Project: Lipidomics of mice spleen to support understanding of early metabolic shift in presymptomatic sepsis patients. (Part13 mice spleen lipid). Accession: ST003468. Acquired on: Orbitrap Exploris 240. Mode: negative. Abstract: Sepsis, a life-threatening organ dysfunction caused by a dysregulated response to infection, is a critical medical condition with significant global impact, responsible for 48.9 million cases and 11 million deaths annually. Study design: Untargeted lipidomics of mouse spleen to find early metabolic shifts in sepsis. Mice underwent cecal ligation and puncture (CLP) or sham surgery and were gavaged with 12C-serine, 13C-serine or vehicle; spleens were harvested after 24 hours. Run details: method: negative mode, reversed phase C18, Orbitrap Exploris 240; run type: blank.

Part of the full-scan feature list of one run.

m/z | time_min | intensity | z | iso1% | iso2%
219.175 | 1.65 | 2.3e5 | 1 | 20 | -
681.096 | 1.65 | 6.3e4 | 1 | 65 | 56
473.073 | 1.80 | 6.1e4 | - | - | -
651.104 | 2.00 | 1.2e6 | 1 | 57 | 34
660.000 | 2.00 | 4.4e5 | 1 | 54 | 99
670.028 | 2.00 | 3.6e5 | 1 | 53 | 69
663.995 | 2.00 | 1.8e5 | 1 | 42 | 16
680.056 | 2.00 | 1.2e5 | 1 | 58 | 35
697.974 | 2.00 | 1.0e5 | 1 | 32 | 41
492.108 | 2.17 | 2.3e5 | 1 | 22 | -
454.134 | 2.17 | 1.9e5 | 1 | 30 | 73
490.111 | 2.17 | 1.7e5 | 1 | 19 | -
607.059 | 2.39 | 7.1e4 | 1 | 55 | 37
320.886 | 2.48 | 8.8e4 | - | - | -
736.016 | 2.92 | 4.2e5 | 1 | 54 | 36
771.992 | 2.92 | 7.7e4 | 1 | 54 | 47
725.122 | 2.93 | 8.9e5 | 1 | 51 | 40
734.018 | 2.93 | 3.7e5 | 1 | 59 | -
744.047 | 2.93 | 2.8e5 | 1 | 57 | 74
754.076 | 2.93 | 6.9e4 | - | - | -
313.078 | 2.93 | 6.7e4 | - | - | -
352.854 | 2.99 | 6.3e4 | - | - | -
420.068 | 3.03 | 8.5e4 | 1 | 26 | -
416.074 | 3.04 | 3.1e5 | 1 | 19 | 92
227.494 | 3.08 | 9.0e4 | - | - | -
518.142 | 3.15 | 3.4e5 | 1 | 28 | 93
482.166 | 3.15 | 3.1e5 | 1 | 25 | 68
522.136 | 3.15 | 1.1e5 | 1 | 26 | -
212.911 | 3.26 | 7.0e4 | - | - | -
681.078 | 3.39 | 2.3e5 | 1 | 42 | 32
689.974 | 3.39 | 1.0e5 | 1 | 56 | 95
377.273 | 3.62 | 5.9e4 | - | - | -
799.141 | 3.75 | 7.3e5 | 1 | 72 | 55
810.034 | 3.75 | 5.6e5 | 1 | 60 | 48
808.037 | 3.75 | 4.9e5 | 1 | 67 | -
818.065 | 3.75 | 2.8e5 | 1 | 67 | 94
729.178 | 3.75 | 9.7e4 | 1 | 66 | 51
846.012 | 3.75 | 8.5e4 | 1 | 68 | 82
831.043 | 3.75 | 8.4e4 | 1 | 77 | 73
828.095 | 3.75 | 6.6e4 | 1 | 46 | 70
844.013 | 3.75 | 6.5e4 | 1 | 77 | -
313.078 | 3.75 | 6.1e4 | - | - | -
352.854 | 3.92 | 7.1e4 | - | - | -
361.889 | 3.92 | 6.5e4 | - | - | -
444.106 | 4.03 | 3.5e5 | 1 | 23 | 97
448.099 | 4.03 | 1.0e5 | 1 | 17 | -
383.189 | 4.03 | 6.6e4 | - | - | -
454.135 | 4.04 | 6.0e4 | - | - | -
763.992 | 4.35 | 1.1e5 | 1 | 59 | 106
755.096 | 4.37 | 1.8e5 | 1 | 58 | 42
803.196 | 4.75 | 1.1e5 | 1 | 62 | 55
918.032 | 4.75 | 6.4e4 | 1 | 63 | -
873.159 | 4.76 | 4.3e5 | 1 | 84 | 67
884.053 | 4.76 | 4.0e5 | 1 | 54 | 45
882.055 | 4.76 | 3.3e5 | 1 | 81 | -
892.085 | 4.76 | 2.1e5 | 1 | 56 | 75
239.060 | 4.76 | 9.0e4 | - | - | -
920.031 | 4.76 | 7.8e4 | 1 | 62 | 71
205.840 | 4.81 | 9.4e5 | - | - | -
207.837 | 4.81 | 9.2e5 | - | - | -
217.866 | 4.81 | 4.6e5 | - | - | -
229.921 | 4.81 | 3.7e5 | - | - | -
249.978 | 4.81 | 3.5e5 | - | - | -
225.897 | 4.81 | 3.2e5 | - | - | -
239.949 | 4.81 | 3.1e5 | - | - | -
209.834 | 4.81 | 2.9e5 | - | - | -
231.918 | 4.81 | 2.1e5 | - | - | -
219.892 | 4.81 | 2.0e5 | - | - | -
221.889 | 4.81 | 1.8e5 | - | - | -
273.827 | 4.81 | 1.5e5 | - | - | -
275.824 | 4.81 | 1.5e5 | - | - | -
201.802 | 4.81 | 1.4e5 | - | - | -
242.898 | 4.81 | 1.3e5 | - | - | -
220.814 | 4.81 | 1.3e5 | - | - | -
305.936 | 4.81 | 1.3e5 | - | - | -
227.894 | 4.81 | 1.2e5 | - | - | -
283.856 | 4.81 | 1.1e5 | - | - | -
352.853 | 4.81 | 9.9e4 | - | - | -
339.916 | 4.81 | 9.2e4 | - | - | -
285.853 | 4.81 | 9.0e4 | - | - | -
241.946 | 4.81 | 8.6e4 | - | - | -
230.843 | 4.81 | 8.4e4 | - | - | -
223.886 | 4.81 | 8.2e4 | - | - | -
219.863 | 4.81 | 7.7e4 | - | - | -
252.927 | 4.81 | 7.3e4 | - | - | -
307.936 | 4.81 | 6.9e4 | - | - | -
352.854 | 5.17 | 6.0e4 | - | - | -
838.011 | 5.70 | 7.4e4 | 1 | 58 | -
840.009 | 5.71 | 8.8e4 | - | - | -
829.115 | 5.76 | 7.9e4 | - | - | -
830.115 | 5.77 | 7.0e4 | 1 | 68 | 43
341.913 | 6.04 | 7.0e4 | - | - | -
828.562 | 6.08 | 2.0e5 | 1 | 44 | 16
956.074 | 6.15 | 2.0e5 | - | - | -
877.215 | 6.15 | 8.0e4 | 1 | 82 | 61
947.178 | 6.17 | 2.6e5 | 1 | 87 | 64
958.072 | 6.18 | 2.7e5 | 1 | 66 | 58
966.102 | 6.18 | 9.9e4 | 1 | 90 | 101
957.075 | 6.19 | 1.5e5 | - | - | -
753.541 | 6.31 | 8.8e4 | 1 | 52 | -
808.533 | 6.56 | 1.3e5 | 1 | 27 | -
565.258 | 6.56 | 6.8e4 | - | - | -
740.546 | 6.58 | 1.1e6 | 1 | 45 | 11
870.503 | 6.58 | 6.1e4 | 1 | 64 | -
557.227 | 6.59 | 1.8e5 | 1 | 29 | -
576.239 | 6.59 | 9.8e4 | - | - | -
739.540 | 6.59 | 7.6e4 | - | - | -
599.237 | 6.59 | 6.3e4 | - | - | -
553.233 | 6.60 | 5.5e5 | 1 | 29 | 100
563.262 | 6.61 | 1.2e5 | 1 | 38 | -
491.359 | 6.61 | 7.8e4 | 1 | 38 | -
271.921 | 6.61 | 6.6e4 | - | - | -
598.373 | 6.61 | 6.3e4 | - | - | -
352.854 | 6.69 | 1.0e5 | - | - | -
225.798 | 6.69 | 8.6e4 | - | - | -
212.911 | 6.69 | 7.3e4 | - | - | -
227.894 | 6.69 | 6.8e4 | - | - | -
255.822 | 6.79 | 2.3e5 | - | - | -
212.911 | 6.83 | 1.0e5 | - | - | -
225.799 | 6.83 | 8.2e4 | - | - | -
352.854 | 6.83 | 7.9e4 | - | - | -
850.624 | 6.99 | 9.8e4 | - | - | -
782.637 | 7.00 | 8.1e5 | 1 | 49 | 14
352.853 | 7.00 | 1.6e5 | - | - | -
212.911 | 7.00 | 7.0e4 | - | - | -
297.908 | 7.00 | 5.9e4 | - | - | -
781.631 | 7.03 | 5.9e4 | - | - | -
249.978 | 7.04 | 3.9e5 | 1 | 9 | -
225.897 | 7.04 | 3.3e5 | - | - | -
239.949 | 7.04 | 3.0e5 | - | - | -
352.853 | 7.04 | 2.5e5 | - | - | -
231.931 | 7.04 | 1.6e5 | - | - | -
313.968 | 7.04 | 1.1e5 | - | - | -
512.166 | 7.04 | 1.1e5 | - | - | -
227.895 | 7.04 | 1.0e5 | - | - | -
241.946 | 7.04 | 1.0e5 | - | - | -
361.889 | 7.04 | 9.6e4 | - | - | -
420.841 | 7.04 | 9.2e4 | - | - | -
307.936 | 7.04 | 9.0e4 | - | - | -
205.988 | 7.04 | 8.9e4 | - | - | -
203.082 | 7.04 | 7.7e4 | - | - | -
283.856 | 7.04 | 6.9e4 | - | - | -
274.960 | 7.04 | 6.5e4 | - | - | -
367.907 | 7.04 | 6.2e4 | - | - | -
249.978 | 7.45 | 4.6e5 | - | - | -
239.949 | 7.45 | 3.4e5 | - | - | -
225.897 | 7.45 | 3.2e5 | - | - | -
352.853 | 7.45 | 2.3e5 | - | - | -
205.988 | 7.45 | 1.1e5 | - | - | -
241.946 | 7.45 | 9.8e4 | - | - | -
227.894 | 7.45 | 9.4e4 | - | - | -
420.841 | 7.45 | 9.0e4 | - | - | -
283.856 | 7.45 | 8.4e4 | - | - | -
225.798 | 7.45 | 7.9e4 | - | - | -
361.889 | 7.45 | 6.8e4 | - | - | -
307.936 | 7.45 | 6.1e4 | - | - | -
212.911 | 7.77 | 6.3e4 | - | - | -
249.978 | 7.80 | 6.4e5 | 1 | 8 | -
235.926 | 7.80 | 6.1e5 | - | - | -
239.949 | 7.80 | 4.1e5 | - | - | -
225.897 | 7.80 | 3.9e5 | - | - | -
352.853 | 7.80 | 1.8e5 | - | - | -
205.988 | 7.80 | 1.5e5 | - | - | -
241.946 | 7.80 | 1.4e5 | - | - | -
227.894 | 7.80 | 1.3e5 | - | - | -
1022.197 | 8.05 | 1.3e5 | - | - | -
248.900 | 8.05 | 1.1e5 | - | - | -
953.234 | 8.05 | 6.0e4 | - | - | -
1032.091 | 8.06 | 1.9e5 | 1 | 67 | 51
1030.093 | 8.06 | 1.2e5 | - | - | -
1041.122 | 8.06 | 6.8e4 | - | - | -
1042.120 | 8.07 | 7.3e4 | 1 | 72 | 63
1021.196 | 8.08 | 1.4e5 | - | - | -
1031.093 | 8.08 | 1.4e5 | - | - | -
1023.196 | 8.08 | 1.1e5 | 1 | 78 | 36
1040.122 | 8.08 | 6.4e4 | - | - | -
220.814 | 8.09 | 1.1e5 | - | - | -
223.840 | 8.14 | 1.0e5 | - | - | -
352.853 | 8.14 | 9.8e4 | - | - | -
203.074 | 8.14 | 8.0e4 | - | - | -
341.913 | 8.14 | 7.8e4 | - | - | -
273.827 | 8.14 | 7.7e4 | - | - | -
349.944 | 8.14 | 7.6e4 | - | - | -
275.824 | 8.14 | 7.5e4 | - | - | -
241.946 | 8.14 | 6.6e4 | - | - | -
283.856 | 8.14 | 6.4e4 | - | - | -
361.889 | 8.14 | 6.0e4 | - | - | -
303.939 | 8.15 | 1.8e5 | - | - | -
203.087 | 8.15 | 1.7e5 | - | - | -
616.224 | 8.15 | 7.9e4 | 1 | 50 | 82
995.549 | 8.16 | 1.5e5 | - | - | -
259.816 | 8.16 | 9.5e4 | - | - | -
607.328 | 8.16 | 8.4e4 | 1 | 48 | -
1063.536 | 8.16 | 8.1e4 | 1 | 40 | -
797.604 | 8.17 | 3.3e6 | 1 | 46 | 14
219.845 | 8.17 | 7.3e5 | - | - | -
221.842 | 8.17 | 4.6e5 | - | - | -
261.892 | 8.17 | 2.2e5 | - | - | -
787.574 | 8.17 | 1.2e5 | 1 | 57 | 43
346.018 | 8.17 | 1.2e5 | - | - | -
